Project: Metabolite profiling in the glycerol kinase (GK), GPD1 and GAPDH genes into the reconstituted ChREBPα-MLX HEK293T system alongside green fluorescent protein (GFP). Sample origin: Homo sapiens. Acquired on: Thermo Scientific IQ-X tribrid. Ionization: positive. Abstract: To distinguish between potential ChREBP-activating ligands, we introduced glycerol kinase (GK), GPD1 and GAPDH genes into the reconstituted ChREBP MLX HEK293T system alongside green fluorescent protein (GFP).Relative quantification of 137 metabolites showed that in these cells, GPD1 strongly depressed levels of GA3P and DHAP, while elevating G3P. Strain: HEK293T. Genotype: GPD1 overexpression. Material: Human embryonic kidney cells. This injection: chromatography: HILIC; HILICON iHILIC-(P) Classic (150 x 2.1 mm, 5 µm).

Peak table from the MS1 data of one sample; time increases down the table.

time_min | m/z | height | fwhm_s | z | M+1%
1.76 | 360.202 | 2.6e5 | 13 | - | -
1.76 | 346.223 | 2.6e5 | 10 | - | -
1.76 | 329.196 | 2.6e5 | 10 | - | -
1.76 | 260.186 | 2.4e5 | 10 | - | -
1.76 | 265.180 | 2.0e5 | 13 | - | -
1.76 | 327.217 | 1.9e5 | 13 | - | -
1.76 | 219.138 | 1.9e5 | 15 | - | -
1.76 | 99.080 | 1.8e5 | 19 | - | -
1.76 | 343.212 | 1.7e5 | 10 | - | -
1.76 | 301.201 | 1.7e5 | 6 | - | -
1.76 | 341.159 | 1.6e5 | 12 | - | -
1.76 | 191.107 | 1.6e5 | 21 | - | -
1.76 | 404.228 | 1.6e5 | 12 | - | -
1.76 | 149.096 | 1.6e5 | 19 | - | -
1.76 | 357.191 | 1.5e5 | 12 | - | -
1.76 | 390.213 | 1.5e5 | 15 | - | -
1.76 | 135.080 | 1.5e5 | 18 | - | -
1.76 | 304.212 | 1.3e5 | 12 | - | -
1.76 | 343.175 | 1.3e5 | 16 | - | -
1.76 | 355.175 | 1.3e5 | 22 | - | -
1.76 | 637.275 | 1.2e5 | 12 | - | -
1.76 | 189.127 | 1.1e5 | 9 | - | -
1.76 | 371.207 | 1.1e5 | 9 | - | -
1.76 | 385.223 | 1.1e5 | 6 | - | -
1.76 | 231.123 | 9.3e4 | 21 | - | -
1.76 | 376.197 | 9.2e4 | 16 | - | -
1.79 | 301.165 | 6.5e5 | 7 | - | -
1.79 | 157.086 | 6.4e5 | 6 | - | -
1.79 | 215.128 | 5.6e5 | 7 | - | -
1.79 | 213.149 | 4.9e5 | 15 | - | -
1.79 | 209.154 | 4.4e5 | 9 | - | -
1.79 | 313.165 | 4.3e5 | 13 | - | -
1.79 | 281.138 | 3.8e5 | 18 | - | -
1.79 | 215.091 | 3.6e5 | 6 | - | -
1.79 | 177.127 | 3.5e5 | 13 | - | -
1.79 | 99.044 | 3.4e5 | 12 | - | -
1.79 | 287.186 | 3.2e5 | 12 | - | -
1.79 | 273.170 | 3.2e5 | 12 | - | -
1.79 | 135.117 | 2.6e5 | 15 | - | -
1.79 | 254.160 | 2.6e5 | 9 | - | -
1.79 | 750.564 | 2.5e5 | 6 | - | -
1.79 | 151.075 | 2.5e5 | 19 | - | -
1.79 | 190.053 | 2.4e5 | 6 | - | -
1.79 | 153.127 | 1.9e5 | 12 | - | -
1.79 | 125.060 | 1.8e5 | 30 | - | -
1.79 | 133.101 | 1.7e5 | 16 | - | -
1.79 | 119.086 | 1.6e5 | 16 | - | -
1.79 | 93.070 | 1.5e5 | 22 | - | -
1.79 | 298.186 | 1.5e5 | 6 | - | -
1.79 | 191.143 | 1.5e5 | 15 | - | -
1.79 | 262.129 | 1.5e5 | 7 | - | -
1.79 | 161.096 | 1.4e5 | 16 | - | -
1.79 | 359.208 | 1.2e5 | 18 | - | -
1.79 | 127.112 | 1.2e5 | 15 | - | -
1.79 | 137.060 | 9.9e4 | 7 | - | -
1.79 | 247.133 | 9.8e4 | 6 | - | -
1.81 | 109.065 | 6.1e5 | 10 | - | -
1.81 | 139.112 | 6.0e5 | 15 | - | -
1.81 | 227.164 | 5.4e5 | 7 | - | -
1.81 | 199.097 | 4.8e5 | 22 | - | -
1.81 | 237.133 | 4.0e5 | 6 | - | -
1.81 | 273.133 | 3.9e5 | 7 | - | -
1.81 | 273.091 | 3.7e5 | 7 | - | -
1.81 | 101.060 | 3.6e5 | 15 | - | -
1.81 | 181.086 | 3.5e5 | 21 | - | -
1.81 | 311.090 | 2.6e5 | 4 | - | -
1.81 | 232.154 | 2.6e5 | 7 | - | -
1.81 | 246.134 | 2.5e5 | 22 | - | -
1.81 | 217.155 | 2.3e5 | 9 | - | -
1.81 | 261.133 | 1.9e5 | 6 | - | -
1.81 | 228.123 | 1.7e5 | 7 | - | -
1.81 | 289.201 | 1.7e5 | 9 | - | -
1.81 | 113.096 | 1.5e5 | 7 | - | -
1.81 | 283.095 | 1.3e5 | 9 | - | -
1.81 | 295.116 | 1.2e5 | 6 | - | -
1.81 | 159.117 | 1.1e5 | 9 | - | -
1.81 | 137.133 | 9.0e4 | 10 | - | -
1.84 | 180.102 | 6.4e5 | 6 | - | -
1.84 | 259.154 | 5.8e5 | 9 | - | -
1.84 | 466.330 | 5.1e5 | 6 | - | -
1.84 | 167.070 | 3.6e5 | 7 | - | -
1.84 | 185.117 | 3.4e5 | 16 | - | -
1.84 | 331.175 | 3.3e5 | 6 | - | -
1.84 | 332.164 | 2.9e5 | 7 | - | -
1.84 | 127.075 | 2.8e5 | 10 | - | -
1.84 | 173.117 | 2.5e5 | 9 | - | -
1.84 | 362.218 | 2.4e5 | 12 | - | -
1.84 | 187.097 | 2.4e5 | 13 | - | -
1.84 | 275.149 | 2.4e5 | 7 | - | -
1.84 | 198.149 | 2.3e5 | 6 | - | -
1.84 | 288.144 | 2.1e5 | 27 | - | -
1.84 | 237.124 | 1.7e5 | 7 | - | -
1.84 | 514.288 | 1.6e5 | 6 | - | -
1.84 | 231.159 | 1.6e5 | 9 | - | -
1.84 | 317.196 | 1.6e5 | 9 | - | -
1.84 | 264.181 | 1.3e5 | 12 | - | -
1.84 | 303.181 | 1.3e5 | 15 | - | -
1.84 | 446.260 | 1.2e5 | 6 | - | -
1.84 | 224.128 | 1.2e5 | 7 | - | -
1.84 | 297.110 | 1.1e5 | 9 | - | -
1.84 | 334.223 | 1.1e5 | 10 | - | -
1.84 | 369.132 | 9.9e4 | 7 | - | -
1.84 | 362.181 | 9.4e4 | 7 | - | -
1.84 | 253.165 | 9.2e4 | 9 | - | -
1.84 | 353.158 | 8.9e4 | 7 | - | -
1.84 | 305.196 | 7.4e4 | 9 | - | -
1.86 | 526.293 | 3.0e5 | 6 | - | -
1.86 | 202.108 | 2.9e5 | 9 | - | -
1.86 | 144.982 | 2.8e5 | 77 | - | -
1.86 | 334.186 | 2.7e5 | 15 | - | -
1.86 | 402.234 | 2.5e5 | 6 | - | -
1.86 | 127.056 | 2.5e5 | 6 | - | -
1.86 | 385.245 | 2.0e5 | 7 | - | -
1.86 | 345.191 | 1.5e5 | 12 | - | -
1.86 | 295.166 | 1.4e5 | 7 | - | -
1.86 | 97.101 | 1.3e5 | 9 | - | -
1.86 | 173.081 | 1.0e5 | 9 | - | -
1.86 | 129.055 | 9.3e4 | 9 | - | -
1.86 | 305.233 | 8.4e4 | 6 | - | -
1.86 | 141.055 | 8.3e4 | 7 | - | -
1.88 | 502.293 | 6.6e5 | 6 | 1 | 28
1.88 | 675.544 | 5.6e5 | 6 | 1 | 47
1.88 | 225.149 | 5.5e5 | 18 | - | -
1.88 | 117.091 | 5.2e5 | 6 | - | -
1.88 | 261.170 | 3.8e5 | 7 | - | -
1.88 | 259.170 | 3.3e5 | 7 | - | -
1.88 | 276.144 | 3.2e5 | 13 | - | -
1.88 | 302.171 | 3.2e5 | 9 | - | -
1.88 | 158.081 | 2.4e5 | 6 | - | -
1.88 | 314.208 | 2.2e5 | 12 | - | -
1.88 | 232.118 | 2.2e5 | 10 | - | -
1.88 | 278.197 | 1.6e5 | 7 | - | -
1.88 | 135.102 | 1.6e5 | 6 | - | -
1.88 | 131.070 | 1.6e5 | 19 | - | -
1.88 | 281.096 | 1.5e5 | 7 | - | -
1.88 | 213.124 | 1.5e5 | 10 | - | -
1.88 | 172.133 | 1.2e5 | 4 | - | -
1.88 | 153.074 | 1.1e5 | 12 | - | -
1.88 | 303.217 | 9.4e4 | 9 | - | -
1.91 | 212.057 | 6.1e5 | 6 | - | -
1.91 | 163.112 | 3.9e5 | 9 | - | -
1.91 | 223.154 | 3.8e5 | 6 | - | -
1.91 | 476.307 | 3.5e5 | 6 | - | -
1.91 | 156.138 | 3.1e5 | 6 | - | -
1.91 | 188.128 | 2.5e5 | 9 | - | -
1.91 | 360.192 | 1.6e5 | 16 | - | -
1.91 | 171.065 | 1.5e5 | 7 | - | -
1.91 | 220.155 | 1.1e5 | 6 | - | -
1.91 | 210.134 | 1.1e5 | 7 | - | -
1.91 | 200.128 | 1.1e5 | 6 | - | -
1.91 | 203.128 | 9.6e4 | 7 | - | -
1.91 | 354.145 | 9.5e4 | 6 | - | -
1.91 | 359.229 | 8.0e4 | 12 | - | -
1.91 | 240.123 | 5.7e4 | 12 | - | -
1.91 | 206.085 | 5.3e4 | 9 | - | -
1.93 | 358.208 | 5.6e5 | 7 | - | -
1.93 | 203.139 | 5.6e5 | 9 | - | -
1.93 | 202.086 | 4.2e5 | 9 | - | -
1.93 | 244.118 | 1.5e5 | 15 | - | -
1.93 | 328.187 | 1.4e5 | 15 | - | -
1.93 | 428.374 | 1.3e5 | 6 | - | -
1.93 | 294.155 | 1.3e5 | 9 | - | -
1.93 | 239.106 | 1.1e5 | 7 | - | -
1.93 | 158.118 | 9.9e4 | 6 | - | -
1.93 | 210.113 | 6.5e4 | 24 | - | -
1.93 | 226.144 | 6.5e4 | 46 | - | -
1.93 | 228.196 | 4.5e4 | 10 | - | -
1.96 | 176.092 | 5.3e5 | 9 | - | -
1.96 | 263.139 | 5.3e5 | 12 | - | -
1.96 | 426.359 | 2.4e5 | 7 | - | -
1.96 | 313.105 | 1.8e5 | 10 | - | -
1.96 | 198.113 | 1.7e5 | 9 | - | -
1.96 | 150.058 | 1.6e5 | 6 | - | -
1.96 | 247.154 | 1.3e5 | 9 | - | -
1.96 | 368.230 | 1.1e5 | 9 | - | -
1.96 | 104.053 | 7.2e4 | 7 | - | -
1.96 | 221.096 | 5.2e4 | 20 | - | -
1.98 | 452.278 | 5.0e5 | 7 | - | -
1.98 | 506.361 | 4.8e5 | 7 | 1 | 32
1.98 | 436.355 | 4.1e5 | 6 | - | -
1.98 | 235.118 | 3.7e5 | 6 | - | -
1.98 | 184.133 | 2.8e5 | 7 | - | -
1.98 | 179.128 | 2.8e5 | 6 | - | -
1.98 | 440.314 | 2.7e5 | 6 | - | -
1.98 | 306.155 | 2.1e5 | 10 | - | -
1.98 | 320.171 | 2.0e5 | 13 | - | -
1.98 | 186.113 | 2.0e5 | 10 | - | -
1.98 | 194.048 | 1.8e5 | 7 | - | -
1.98 | 572.371 | 1.7e5 | 6 | - | -
1.98 | 332.182 | 1.5e5 | 9 | - | -
1.98 | 189.123 | 1.5e5 | 6 | - | -
1.98 | 220.064 | 1.2e5 | 9 | - | -
1.98 | 202.144 | 1.2e5 | 9 | - | -
1.98 | 371.229 | 1.2e5 | 9 | - | -
1.98 | 152.107 | 1.1e5 | 6 | - | -
1.98 | 328.161 | 7.2e4 | 6 | - | -
1.98 | 85.065 | 4.3e4 | 9 | - | -
1.98 | 304.187 | 3.6e4 | 11 | - | -
2.01 | 400.343 | 6.1e5 | 6 | - | -
2.01 | 201.112 | 5.6e5 | 6 | - | -
2.01 | 179.070 | 3.9e5 | 6 | - | -
2.01 | 210.076 | 3.9e5 | 6 | - | -
2.01 | 300.193 | 3.4e5 | 7 | - | -
2.01 | 166.086 | 3.1e5 | 10 | - | -
2.01 | 568.340 | 2.6e5 | 6 | - | -
2.01 | 376.154 | 2.3e5 | 8 | - | -
2.01 | 570.356 | 1.9e5 | 6 | - | -
2.01 | 306.191 | 1.2e5 | 24 | - | -
2.01 | 318.148 | 9.5e4 | 9 | - | -
2.01 | 364.197 | 7.2e4 | 15 | - | -
2.01 | 83.049 | 6.4e4 | 15 | - | -
2.01 | 403.219 | 5.3e4 | 8 | - | -
2.01 | 226.108 | 4.8e4 | 17 | - | -
2.01 | 158.097 | 3.9e4 | 49 | - | -
2.03 | 560.312 | 5.7e5 | 8 | 1 | 30
2.03 | 100.076 | 4.0e5 | 6 | - | -
2.03 | 546.355 | 3.7e5 | 8 | - | -
2.03 | 196.064 | 3.4e5 | 6 | - | -
2.03 | 83.060 | 3.4e5 | 77 | - | -
2.03 | 261.132 | 2.0e5 | 6 | - | -
2.03 | 277.165 | 1.7e5 | 6 | - | -
2.03 | 398.327 | 1.6e5 | 6 | - | -
2.03 | 315.121 | 1.3e5 | 9 | - | -
2.03 | 189.112 | 1.2e5 | 8 | - | -
2.03 | 203.049 | 1.1e5 | 8 | - | -
2.03 | 144.102 | 8.1e4 | 9 | - | -
2.03 | 261.145 | 8.0e4 | 8 | - | -
2.03 | 265.129 | 4.7e4 | 9 | - | -
2.06 | 510.356 | 4.8e5 | 6 | 1 | 22
2.06 | 330.203 | 3.9e5 | 9 | 1 | 16
2.06 | 224.059 | 2.6e5 | 12 | - | -
2.06 | 408.324 | 2.2e5 | 6 | - | -
2.06 | 138.055 | 1.6e5 | 5 | - | -
2.06 | 248.149 | 1.5e5 | 24 | - | -
2.06 | 296.171 | 1.4e5 | 6 | - | -
2.06 | 192.160 | 1.3e5 | 8 | - | -
2.06 | 344.182 | 1.2e5 | 21 | - | -
2.06 | 275.106 | 9.1e4 | 12 | - | -
2.06 | 178.123 | 8.6e4 | 8 | - | -
2.06 | 245.175 | 8.1e4 | 9 | - | -
2.06 | 351.192 | 8.1e4 | 5 | - | -
2.06 | 317.208 | 7.0e4 | 5 | - | -
2.08 | 282.279 | 5.7e5 | 8 | 1 | 17
2.08 | 508.340 | 3.2e5 | 6 | 1 | 34
2.08 | 165.113 | 1.6e5 | 21 | - | -
2.08 | 223.108 | 1.5e5 | 9 | - | -
2.08 | 102.037 | 8.1e4 | 6 | - | -
2.08 | 205.144 | 7.9e4 | 9 | - | -
2.08 | 117.102 | 5.6e4 | 15 | - | -
2.08 | 350.171 | 4.1e4 | 12 | - | -
2.11 | 114.091 | 5.5e5 | 6 | - | -
2.11 | 176.038 | 4.5e5 | 8 | - | -
2.11 | 174.113 | 3.3e5 | 15 | - | -
2.11 | 124.076 | 3.3e5 | 11 | - | -
2.11 | 182.081 | 3.0e5 | 8 | - | -
2.11 | 240.181 | 2.7e5 | 6 | - | -
2.11 | 532.281 | 1.5e5 | 6 | - | -
2.11 | 250.165 | 1.0e5 | 9 | - | -
2.13 | 150.055 | 4.7e5 | 8 | - | -
2.13 | 298.275 | 2.6e5 | 8 | - | -
2.13 | 172.097 | 2.4e5 | 8 | - | -
2.13 | 184.097 | 2.3e5 | 8 | - | -
2.13 | 162.076 | 2.2e5 | 8 | - | -
2.13 | 229.119 | 1.9e5 | 6 | - | -
2.13 | 205.064 | 1.8e5 | 5 | - | -
2.13 | 504.343 | 1.3e5 | 9 | - | -
2.13 | 98.060 | 1.2e5 | 6 | - | -
2.13 | 411.359 | 1.1e5 | 6 | - | -
2.13 | 345.214 | 6.6e4 | 12 | - | -
2.13 | 235.076 | 6.1e4 | 6 | - | -
2.13 | 252.123 | 4.6e4 | 12 | - | -
2.16 | 176.092 | 4.7e5 | 8 | - | -
2.16 | 233.150 | 4.2e5 | 17 | - | -
2.16 | 277.119 | 3.3e5 | 6 | - | -
2.16 | 162.058 | 2.9e5 | 5 | - | -
2.16 | 285.091 | 2.3e5 | 5 | - | -
2.16 | 247.111 | 1.5e5 | 9 | - | -
2.16 | 250.129 | 1.4e5 | 11 | - | -
2.16 | 216.123 | 1.1e5 | 11 | - | -
2.16 | 208.097 | 8.7e4 | 14 | - | -
2.16 | 214.108 | 7.9e4 | 9 | - | -
2.16 | 265.112 | 7.7e4 | 9 | - | -
2.16 | 110.060 | 7.4e4 | 8 | - | -
2.16 | 200.092 | 6.9e4 | 15 | - | -
2.18 | 134.081 | 5.4e5 | 6 | - | -
2.18 | 286.177 | 4.7e5 | 8 | - | -
2.18 | 170.118 | 3.7e5 | 6 | - | -
2.18 | 344.280 | 3.6e5 | 6 | - | -
2.18 | 275.110 | 2.2e5 | 5 | - | -
2.18 | 235.118 | 2.1e5 | 6 | - | -
2.18 | 207.124 | 2.0e5 | 86 | - | -
2.18 | 188.128 | 1.8e5 | 6 | - | -
2.18 | 168.102 | 7.7e4 | 20 | - | -
2.18 | 89.061 | 6.1e4 | 9 | - | -
2.18 | 285.132 | 4.2e4 | 8 | - | -
2.21 | 189.124 | 6.4e5 | 6 | - | -
2.21 | 163.097 | 5.3e5 | 5 | - | -
2.21 | 316.187 | 4.1e5 | 6 | - | -
2.21 | 357.214 | 3.7e5 | 6 | - | -
2.21 | 219.134 | 3.6e5 | 8 | - | -
2.21 | 296.136 | 3.3e5 | 6 | - | -
2.21 | 160.043 | 3.1e5 | 6 | - | -
2.21 | 139.050 | 2.2e5 | 6 | - | -
2.21 | 234.134 | 2.0e5 | 6 | - | -
2.21 | 312.192 | 2.0e5 | 9 | - | -
2.21 | 366.214 | 1.9e5 | 5 | - | -
2.21 | 226.181 | 1.8e5 | 8 | - | -
2.21 | 300.156 | 1.7e5 | 8 | - | -
2.21 | 380.257 | 1.7e5 | 5 | - | -
2.21 | 316.285 | 1.6e5 | 5 | - | -
2.21 | 159.083 | 1.6e5 | 8 | - | -
2.21 | 397.209 | 1.6e5 | 5 | - | -
2.21 | 206.048 | 1.5e5 | 11 | - | -
2.21 | 344.165 | 1.3e5 | 11 | - | -
2.21 | 294.145 | 1.3e5 | 5 | - | -
2.21 | 87.044 | 1.3e5 | 6 | - | -
2.21 | 241.105 | 1.2e5 | 6 | - | -
2.21 | 227.176 | 1.1e5 | 5 | - | -
2.21 | 103.039 | 1.0e5 | 20 | - | -
2.21 | 143.082 | 8.2e4 | 6 | - | -
2.21 | 100.022 | 8.2e4 | 5 | - | -
2.21 | 70.065 | 6.8e4 | 8 | - | -
2.21 | 211.108 | 6.8e4 | 19 | - | -
2.21 | 383.230 | 6.6e4 | 6 | - | -
2.21 | 268.155 | 6.5e4 | 8 | - | -
2.21 | 218.139 | 6.3e4 | 6 | - | -
2.21 | 195.977 | 5.9e4 | 6 | - | -
2.21 | 251.056 | 5.5e4 | 5 | - | -
2.21 | 242.139 | 4.3e4 | 20 | - | -
2.24 | 460.358 | 4.6e5 | 6 | - | -
2.24 | 242.114 | 3.9e5 | 6 | - | -
2.24 | 203.103 | 3.8e5 | 5 | - | -
2.24 | 288.217 | 3.3e5 | 5 | - | -
2.24 | 170.081 | 3.0e5 | 6 | - | -
2.24 | 260.161 | 2.0e5 | 8 | - | -
2.24 | 114.055 | 1.6e5 | 8 | - | -
2.24 | 241.059 | 1.5e5 | 5 | - | -
2.24 | 185.092 | 1.5e5 | 8 | - | -
2.24 | 154.086 | 1.4e5 | 15 | - | -
2.24 | 343.198 | 1.3e5 | 6 | - | -
2.24 | 225.085 | 1.2e5 | 6 | - | -
2.24 | 187.108 | 1.0e5 | 23 | - | -
2.24 | 156.102 | 8.3e4 | 12 | - | -
2.24 | 286.140 | 7.0e4 | 12 | - | -
2.24 | 169.097 | 4.6e4 | 25 | - | -
2.24 | 246.145 | 3.7e4 | 6 | - | -
2.26 | 247.167 | 4.1e5 | 11 | 1 | 13
2.26 | 226.083 | 1.4e5 | 9 | - | -
2.26 | 360.275 | 9.3e4 | 6 | - | -
2.26 | 250.082 | 8.1e4 | 35 | - | -
2.26 | 156.077 | 7.3e4 | 19 | - | -
2.26 | 727.389 | 3.5e4 | 9 | - | -
2.29 | 125.071 | 3.6e5 | 11 | 1 | 5
2.29 | 436.230 | 6.8e4 | 13 | 1 | 19
2.29 | 298.347 | 3.3e4 | 11 | - | -
2.31 | 132.077 | 8.5e4 | 37 | - | -
2.34 | 102.128 | 3.8e5 | 77 | - | -
2.34 | 194.085 | 1.6e5 | 38 | 1 | 9
2.34 | 250.988 | 8.7e4 | 41 | - | -
2.37 | 99.055 | 2.6e5 | 54 | - | -
2.39 | 120.066 | 2.6e5 | 22 | - | -
2.39 | 176.128 | 4.2e4 | 24 | - | -
2.42 | 402.071 | 8.2e4 | 24 | - | -
2.42 | 509.185 | 8.1e4 | 22 | - | -
2.42 | 74.525 | 4.0e4 | 22 | - | -
2.42 | 149.024 | 3.5e4 | 31 | - | -
2.47 | 123.049 | 6.5e4 | 8 | - | -
2.50 | 96.044 | 4.9e4 | 39 | - | -
2.52 | 124.052 | 1.5e5 | 13 | 1 | 9
2.52 | 80.050 | 7.3e4 | 13 | - | -
2.55 | 286.176 | 1.6e5 | 33 | - | -
2.55 | 123.050 | 1.5e5 | 11 | - | -
2.55 | 123.062 | 7.5e4 | 13 | - | -
2.55 | 123.064 | 3.2e4 | 13 | - | -
2.58 | 233.113 | 2.9e5 | 22 | 1 | 10
2.58 | 238.071 | 2.4e5 | 24 | 1 | 12
2.58 | 123.059 | 2.3e5 | 11 | - | -
2.58 | 298.117 | 7.4e4 | 22 | - | -
2.58 | 298.113 | 6.4e4 | 20 | - | -
2.58 | 97.040 | 3.7e4 | 44 | - | -
2.58 | 271.092 | 3.2e4 | 13 | - | -
2.60 | 161.092 | 5.3e5 | 16 | 1 | 6
2.60 | 150.058 | 7.5e4 | 14 | - | -
2.60 | 74.524 | 4.6e4 | 24 | - | -
2.60 | 314.092 | 3.7e4 | 27 | - | -
2.60 | 280.097 | 3.6e4 | 33 | - | -
2.63 | 148.097 | 4.2e4 | 14 | - | -
2.65 | 197.104 | 1.4e5 | 13 | - | -
2.65 | 168.072 | 6.0e4 | 8 | - | -
2.65 | 87.055 | 4.3e4 | 19 | - | -
2.65 | 168.074 | 4.3e4 | 9 | - | -
2.68 | 147.077 | 5.7e5 | 11 | 1 | 6
2.68 | 90.055 | 3.2e5 | 11 | - | -
2.73 | 160.043 | 3.7e5 | 16 | 1 | 5
2.73 | 226.129 | 3.6e5 | 13 | - | -
2.73 | 163.097 | 2.4e5 | 17 | - | -
2.73 | 316.187 | 2.3e5 | 11 | 1 | 11
2.73 | 191.092 | 2.2e5 | 16 | - | -
2.73 | 312.192 | 2.0e5 | 19 | - | -
2.73 | 204.087 | 1.4e5 | 12 | - | -
